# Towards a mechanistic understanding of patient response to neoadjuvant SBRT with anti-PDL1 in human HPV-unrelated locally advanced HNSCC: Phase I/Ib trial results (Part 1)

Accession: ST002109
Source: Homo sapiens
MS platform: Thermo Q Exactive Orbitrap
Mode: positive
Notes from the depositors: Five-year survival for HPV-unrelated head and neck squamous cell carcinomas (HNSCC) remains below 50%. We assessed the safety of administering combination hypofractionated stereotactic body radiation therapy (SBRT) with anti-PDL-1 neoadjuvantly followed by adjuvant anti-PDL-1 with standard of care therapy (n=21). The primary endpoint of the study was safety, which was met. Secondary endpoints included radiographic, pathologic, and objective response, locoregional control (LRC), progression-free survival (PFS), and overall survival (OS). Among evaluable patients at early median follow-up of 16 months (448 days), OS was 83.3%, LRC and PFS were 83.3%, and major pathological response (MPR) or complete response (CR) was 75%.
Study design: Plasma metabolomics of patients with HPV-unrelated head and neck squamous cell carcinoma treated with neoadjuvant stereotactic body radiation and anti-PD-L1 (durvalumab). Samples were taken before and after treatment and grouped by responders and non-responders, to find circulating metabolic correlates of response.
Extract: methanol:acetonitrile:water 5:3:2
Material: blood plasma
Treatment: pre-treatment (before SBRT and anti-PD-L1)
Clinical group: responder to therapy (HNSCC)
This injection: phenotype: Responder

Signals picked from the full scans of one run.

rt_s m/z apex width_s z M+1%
234 113.017 1.3e5 8 - -
234 83.041 1.1e5 5 - -
234 140.011 1.1e5 7 - -
234 362.048 1.0e5 3 - -
234 206.085 8.1e4 13 - -
234 168.016 8.1e4 12 - -
234 85.067 7.4e4 2 - -
234 293.007 7.0e4 4 - -
234 161.015 6.5e4 3 - -
234 147.113 6.3e4 3 - -
234 122.097 6.1e4 13 - -
234 115.964 5.9e4 5 - -
234 101.035 5.1e4 27 - -
234 100.113 4.6e4 6 - -
234 109.076 4.6e4 7 - -
234 470.988 4.4e4 2 - -
234 229.070 3.5e4 3 - -
235 199.029 2.2e5 10 - -
235 291.012 1.7e5 7 - -
235 321.022 1.5e5 4 - -
235 119.014 1.3e5 13 - -
235 185.023 1.1e5 12 - -
235 332.038 1.0e5 4 - -
235 217.104 1.0e5 9 - -
235 340.020 7.9e4 12 - -
235 182.526 7.9e4 4 - -
235 323.018 7.7e4 5 - -
235 240.180 7.4e4 14 - -
235 194.117 7.4e4 22 - -
235 169.977 4.1e4 4 - -
235 205.122 4.1e4 7 - -
236 83.082 9.9e4 4 - -
236 188.092 4.5e4 6 - -
236 121.040 4.4e4 5 - -
236 127.075 3.6e4 2 - -
236 322.077 3.6e4 3 - -
236 127.112 3.5e4 3 - -
236 199.069 2.7e5 11 - -
236 318.059 1.3e5 14 - -
236 173.078 1.2e5 9 - -
236 173.030 1.1e5 14 - -
236 85.040 4.8e4 13 - -
236 272.009 4.8e4 9 - -
236 115.087 4.4e4 5 - -
236 71.061 4.3e4 3 - -
236 264.180 3.8e4 4 - -
236 85.048 3.3e4 4 - -
237 102.067 2.0e5 22 - -
237 85.067 5.6e4 1 - -
237 125.096 4.4e4 5 - -
237 155.070 4.5e4 9 - -
237 153.127 3.5e4 3 - -
237 390.111 3.5e4 2 - -
238 112.967 2.4e5 4 - -
238 171.076 9.4e4 18 - -
238 276.004 7.4e4 9 - -
238 173.514 5.3e4 4 - -
238 89.009 2.8e5 4 - -
238 131.082 2.5e5 39 - -
238 98.014 2.0e5 4 - -
238 110.024 1.9e5 4 - -
238 171.034 1.7e5 13 - -
238 195.020 1.6e5 4 - -
238 212.986 1.6e5 3 - -
238 171.959 1.5e5 3 - -
238 110.522 1.5e5 5 - -
238 140.071 1.1e5 14 - -
238 178.084 1.0e5 7 - -
238 83.041 9.7e4 3 - -
238 130.035 7.7e4 3 - -
238 160.080 7.3e4 12 - -
238 83.486 6.4e4 4 - -
238 140.962 6.3e4 3 - -
238 82.639 6.1e4 3 - -
238 194.027 6.1e4 5 - -
238 85.067 6.1e4 4 - -
238 518.094 5.4e4 6 - -
238 137.998 4.9e4 1 - -
238 138.091 4.1e4 3 - -
238 214.983 3.5e4 2 - -
238 225.043 3.3e4 3 - -
239 156.077 3.9e4 8 - -
239 83.487 6.6e4 9 - -
239 167.082 3.6e4 3 - -
239 464.083 1.4e5 6 - -
239 227.485 6.4e4 4 - -
239 184.097 5.7e4 10 - -
239 704.042 4.9e4 4 - -
239 227.200 3.7e4 3 - -
239 699.042 3.7e4 4 - -
239 658.224 3.7e4 3 - -
240 149.071 1.2e5 24 - -
240 83.082 1.0e5 5 - -
240 403.967 9.4e4 11 - -
240 330.033 7.0e4 11 - -
240 544.070 4.8e4 7 - -
240 520.093 4.7e4 5 - -
240 550.083 4.6e4 8 - -
240 233.077 3.4e4 3 - -
240 155.993 4.2e4 3 - -
240 121.040 4.1e4 6 - -
240 112.067 3.2e4 6 - -
240 166.050 3.2e4 2 - -
241 88.040 2.6e5 16 - -
241 179.091 1.2e5 14 - -
241 125.964 4.1e4 11 - -
241 332.206 4.0e4 4 - -
241 196.997 3.8e4 4 - -
241 138.066 3.4e4 6 - -
241 139.075 3.2e4 2 - -
241 94.547 8.3e4 12 - -
241 338.017 3.9e4 3 - -
241 693.016 3.7e4 3 - -
241 324.002 1.1e5 11 - -
241 343.046 8.2e4 12 - -
241 365.996 6.9e4 15 - -
241 155.993 4.8e4 4 - -
241 85.068 4.7e4 3 - -
241 558.065 4.5e4 4 - -
241 687.016 4.2e4 6 - -
241 140.082 3.4e4 5 - -
242 537.166 1.3e5 26 - -
242 285.040 1.3e5 8 - -
242 323.980 1.3e5 12 - -
242 368.994 1.1e5 5 - -
242 300.024 8.9e4 13 - -
242 476.952 7.3e4 13 - -
242 633.005 5.6e4 7 - -
242 667.175 4.1e4 5 - -
242 293.007 3.8e4 3 - -
242 212.092 3.7e4 2 - -
242 109.076 3.6e4 5 - -
242 538.164 8.2e4 23 - -
242 196.523 5.8e4 12 - -
242 327.034 5.2e4 7 - -
242 169.977 4.5e4 6 - -
242 116.082 4.5e4 6 - -
242 355.025 4.2e4 4 - -
243 127.112 6.1e4 4 - -
243 139.087 4.8e4 10 - -
243 97.029 3.7e4 4 - -
243 244.014 8.0e4 12 - -
243 447.117 4.4e4 12 - -
243 195.526 1.7e5 10 - -
243 82.638 6.9e4 17 - -
243 175.514 6.1e4 3 - -
243 126.091 4.9e4 9 - -
243 322.077 4.7e4 7 - -
244 154.050 4.0e4 5 - -
244 594.157 3.0e4 2 - -
244 182.092 4.4e4 3 - -
244 263.149 4.0e4 3 - -
244 662.057 3.4e4 2 - -
244 254.102 2.8e4 2 - -
244 387.035 1.5e5 3 - -
244 290.307 1.1e5 2 - -
244 299.055 8.7e4 12 - -
244 383.965 8.4e4 9 - -
244 706.042 8.1e4 8 - -
244 194.525 7.7e4 14 - -
244 258.030 7.5e4 11 - -
244 725.063 6.8e4 7 - -
244 650.032 5.6e4 9 - -
244 370.999 5.3e4 12 - -
244 867.089 5.0e4 10 - -
244 710.041 4.4e4 2 - -
244 85.067 4.4e4 5 - -
244 145.097 3.7e4 2 - -
244 679.083 3.1e4 3 - -
245 191.102 1.9e5 17 - -
245 694.019 1.3e5 9 1 32
245 488.998 8.3e4 16 - -
245 479.046 8.1e4 7 - -
245 712.992 7.8e4 8 - -
245 716.021 6.5e4 12 - -
245 350.015 5.8e4 14 - -
245 538.145 5.6e4 3 - -
245 443.986 5.6e4 14 - -
245 356.010 4.9e4 11 - -
245 332.206 4.8e4 3 - -
245 90.508 4.8e4 2 - -
245 148.088 4.5e4 4 - -
245 391.109 4.4e4 6 - -
245 110.009 3.9e4 2 - -
245 224.067 3.6e4 8 - -
245 176.010 2.1e5 12 - -
245 634.105 7.1e4 17 - -
245 127.075 4.5e4 7 - -
246 169.086 4.4e4 2 - -
246 217.105 3.5e4 2 - -
247 174.012 2.1e5 21 - -
247 693.016 6.3e4 7 - -
247 133.086 5.4e4 16 - -
247 114.074 5.3e4 11 - -
247 171.138 4.8e4 3 - -
247 163.060 4.4e4 4 - -
247 640.104 1.7e5 11 - -
247 709.040 1.4e5 12 - -
247 158.037 1.2e5 17 - -
247 236.090 1.1e5 18 - -
247 689.015 8.3e4 11 - -
247 470.988 7.1e4 8 - -
247 676.073 6.6e4 9 - -
247 118.065 6.3e4 29 - -
247 175.514 5.9e4 3 - -
247 310.022 4.8e4 10 - -
247 100.113 4.5e4 5 - -
247 224.128 4.5e4 6 - -
247 406.042 4.4e4 4 - -
247 94.066 4.2e4 8 - -
247 75.101 4.1e4 3 - -
247 99.081 3.5e4 7 - -
247 168.123 3.2e4 2 - -
247 138.066 3.0e4 2 - -
247 379.990 1.2e5 13 - -
247 110.522 1.2e5 10 - -
247 676.046 1.2e5 10 - -
247 872.184 8.0e4 12 - -
247 521.117 5.0e4 12 - -
247 558.065 4.0e4 2 - -
247 85.067 3.8e4 6 - -
247 642.109 3.6e4 3 - -
248 70.013 4.0e4 4 - -
248 674.076 2.3e5 8 1 29
248 643.103 6.5e4 14 - -
248 192.062 5.5e4 2 - -
248 647.020 5.0e4 6 - -
248 151.112 4.3e4 4 - -
248 932.192 4.1e4 8 - -
248 322.077 3.6e4 5 - -
248 690.019 3.4e4 3 - -
248 660.082 2.1e5 11 - -
248 354.012 1.1e5 12 - -
248 581.097 8.9e4 10 - -
248 264.090 6.5e4 17 - -
248 290.312 6.4e4 4 - -
248 295.922 6.4e4 4 - -
248 696.015 4.9e4 7 - -
248 112.067 4.6e4 18 - -
248 156.077 4.3e4 7 - -
248 145.097 3.9e4 2 - -
248 80.025 3.6e4 3 - -
248 521.137 3.5e4 10 - -
249 217.082 2.2e5 19 - -
249 636.104 2.0e5 9 1 28
249 295.930 1.9e5 2 - -
249 190.071 1.9e5 36 - -
249 263.087 7.7e4 21 - -
249 83.487 6.0e4 4 - -
249 83.082 5.9e4 14 - -
249 372.071 4.8e4 13 - -
249 221.994 4.6e4 4 - -
249 182.092 4.4e4 3 - -
249 212.091 4.3e4 6 - -
249 129.074 4.3e4 8 - -
249 389.973 4.2e4 3 - -
249 290.304 1.2e5 2 - -
249 814.178 1.1e5 10 1 64
249 357.066 5.3e4 12 - -
249 164.070 5.0e4 19 - -
249 111.081 4.2e4 10 - -
250 641.107 2.2e5 13 1 26
250 166.026 1.8e5 15 - -
250 218.138 9.1e4 22 - -
250 612.183 8.8e4 19 - -
250 661.084 7.5e4 11 - -
250 138.066 4.0e4 4 - -
250 482.154 3.9e4 4 - -
250 388.020 3.9e4 6 - -
250 195.102 3.7e4 3 - -
250 214.107 3.7e4 15 - -
250 182.058 3.5e4 4 - -
250 187.041 7.5e4 5 - -
250 667.175 4.2e4 4 - -
250 196.126 4.0e4 28 - -
251 257.074 1.4e5 33 - -
251 350.014 8.2e4 9 - -
251 146.045 6.6e4 13 - -
251 113.108 5.8e4 19 - -
251 125.038 5.0e4 3 - -
251 199.988 4.3e4 2 - -
251 332.057 3.9e4 9 - -
251 258.030 3.9e4 4 - -
251 152.036 3.9e4 3 - -
251 141.051 3.1e4 3 - -
251 374.099 4.2e4 8 - -
251 539.145 3.4e4 4 - -
251 176.071 3.0e4 3 - -
252 124.039 2.8e5 31 - -
252 161.064 1.9e5 22 - -
252 391.284 5.1e4 12 - -
252 332.206 5.1e4 10 - -
252 133.086 4.3e4 23 - -
252 91.028 4.0e4 3 - -
252 153.033 3.5e4 2 - -
253 510.186 4.5e4 4 - -
253 147.113 3.7e4 7 - -
253 143.081 2.1e5 26 - -
253 623.135 1.2e5 21 - -
253 609.146 8.5e4 13 - -
253 469.177 6.3e4 14 - -
253 332.048 5.6e4 27 - -
253 85.040 4.4e4 4 - -
253 356.010 4.1e4 4 - -
253 132.068 4.1e4 3 - -
253 182.092 3.9e4 3 - -
253 197.153 3.3e4 4 - -
253 110.522 9.6e4 5 - -
253 192.062 3.4e4 2 - -
253 97.065 3.0e4 3 - -
254 521.136 3.8e4 3 - -
254 190.090 1.0e5 31 - -
254 586.191 4.0e4 3 - -
254 141.983 3.6e4 6 - -
254 224.128 3.0e4 3 - -
255 629.105 8.6e4 24 - -
255 293.237 6.4e4 3 - -
255 447.099 4.5e4 4 - -
255 612.162 4.1e4 2 - -
255 105.111 3.2e4 2 - -
255 233.138 3.8e4 8 - -
255 952.170 3.8e4 8 - -
255 185.117 3.4e4 5 - -
256 207.033 3.5e4 3 - -
256 199.133 3.1e4 4 - -
257 373.017 4.0e4 3 - -
257 248.095 3.9e4 6 - -
257 203.102 3.3e4 7 - -
257 295.925 1.6e5 7 - -
257 290.309 1.6e5 9 - -
257 585.187 1.4e5 17 1 25
257 292.963 7.8e4 8 - -
257 85.048 3.0e4 3 - -
257 224.067 5.0e4 9 - -
257 114.074 4.2e4 33 - -
257 173.078 3.9e4 6 - -
257 182.092 3.7e4 7 - -
257 224.988 3.5e4 3 - -
257 172.169 3.3e4 3 - -
257 84.960 3.2e4 7 - -
257 152.995 3.2e4 4 - -
257 91.028 3.1e4 4 - -
258 98.014 4.9e4 19 - -
258 293.007 4.3e4 11 - -
258 293.236 6.7e4 3 - -
258 211.169 3.2e4 2 - -
259 290.304 1.2e5 6 - -
259 295.930 1.2e5 6 - -
259 209.153 4.7e4 19 - -
259 629.153 4.2e4 28 - -
259 182.058 3.4e4 6 - -
259 269.107 3.0e4 4 - -
259 429.088 3.5e4 7 - -
259 300.024 3.4e4 4 - -
259 169.046 3.1e4 3 - -
259 121.101 3.0e4 3 - -
259 242.982 3.0e4 5 - -
260 253.216 3.2e4 3 - -
260 124.059 2.6e4 3 - -
260 186.112 3.5e4 3 - -
260 338.017 3.0e4 3 - -
260 176.070 3.4e4 1 - -
260 667.175 3.3e4 2 - -
261 256.263 2.3e4 3 - -
261 94.547 3.3e4 3 - -
262 172.206 3.1e4 2 - -
262 141.983 2.8e4 4 - -
262 393.001 2.6e4 3 - -
262 122.019 3.4e4 4 - -
262 190.107 3.2e4 3 - -
262 175.031 1.8e5 16 - -
262 155.081 4.2e4 3 - -
262 388.019 4.1e4 7 - -
262 173.078 3.6e4 7 - -
262 153.033 3.5e4 4 - -
262 85.048 3.4e4 7 - -
262 156.077 3.2e4 2 - -
262 165.055 3.1e4 3 - -
262 158.986 3.1e4 3 - -
262 730.243 2.9e4 3 - -
263 208.097 3.6e4 5 - -
264 149.060 3.7e4 11 - -
264 253.216 3.4e4 3 - -
264 269.247 3.4e4 4 - -
264 667.174 3.3e4 7 - -
264 612.162 3.2e4 7 - -
264 94.547 3.7e4 2 - -
264 297.242 2.8e4 3 - -
265 429.088 3.5e4 7 - -
265 196.154 3.2e4 4 - -
265 94.066 2.8e4 3 - -
265 205.122 5.3e4 42 - -
265 97.065 3.2e4 11 - -
265 268.978 3.1e4 9 - -
265 133.101 3.1e4 11 - -
266 109.023 3.7e4 4 - -
266 101.035 3.3e4 11 - -
266 337.061 1.9e5 44 - -
266 140.070 9.9e4 27 - -
266 658.223 4.7e4 26 - -
